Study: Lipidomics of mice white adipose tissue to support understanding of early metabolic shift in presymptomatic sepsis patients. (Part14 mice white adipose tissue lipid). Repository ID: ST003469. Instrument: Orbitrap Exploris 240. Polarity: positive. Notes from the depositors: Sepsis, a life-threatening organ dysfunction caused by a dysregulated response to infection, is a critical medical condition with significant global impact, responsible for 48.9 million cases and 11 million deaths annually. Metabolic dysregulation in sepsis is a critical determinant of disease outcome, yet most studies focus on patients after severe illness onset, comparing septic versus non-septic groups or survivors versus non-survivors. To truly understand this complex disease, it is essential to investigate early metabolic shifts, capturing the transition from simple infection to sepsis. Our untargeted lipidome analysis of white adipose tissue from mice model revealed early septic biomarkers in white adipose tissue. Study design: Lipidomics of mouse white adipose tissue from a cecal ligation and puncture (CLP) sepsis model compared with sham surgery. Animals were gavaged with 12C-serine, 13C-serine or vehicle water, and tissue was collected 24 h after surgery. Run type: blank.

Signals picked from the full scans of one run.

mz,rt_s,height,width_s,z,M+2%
1361.351,1011,8.4e4,3,-,-
656.494,1011,8.0e4,17,-,-
890.815,1011,7.6e4,7,-,-
776.473,1011,7.6e4,278,-,-
377.326,1011,7.6e4,63,-,-
623.804,1011,7.3e4,7,-,-
510.400,1011,6.6e4,69,-,-
469.393,1011,6.6e4,36,-,-
639.659,1011,6.6e4,33,-,-
672.527,1011,6.5e4,55,-,-
673.414,1011,6.3e4,18,-,-
743.678,1011,6.3e4,12,-,-
488.301,1011,6.3e4,26,-,-
702.633,1011,6.2e4,5,-,-
914.679,1011,6.0e4,20,-,-
636.980,1011,5.5e4,12,-,-
559.425,1011,5.3e4,41,-,-
274.274,1012,1.7e5,227,-,-
331.248,1012,1.4e5,42,-,-
660.489,1012,1.3e5,54,1,-
386.378,1012,1.2e5,3,-,-
683.601,1012,8.8e4,7,-,-
335.279,1012,8.5e4,116,-,-
1072.298,1012,8.5e4,22,-,-
631.393,1012,7.5e4,53,-,-
1034.823,1012,6.9e4,7,-,-
834.614,1012,6.8e4,9,-,-
257.197,1012,6.4e4,9,-,-
584.358,1012,5.9e4,43,-,-
465.129,1012,5.5e4,10,-,-
601.472,1012,5.1e4,29,-,-
612.468,1012,5.0e4,7,-,-
426.343,1013,1.5e5,445,-,-
1353.246,1013,1.1e5,5,-,-
978.761,1013,9.3e4,14,-,-
788.681,1013,8.0e4,7,-,-
305.303,1013,8.0e4,163,-,-
732.617,1013,7.2e4,9,-,-
425.364,1013,7.1e4,169,-,-
925.270,1013,5.7e4,12,-,-
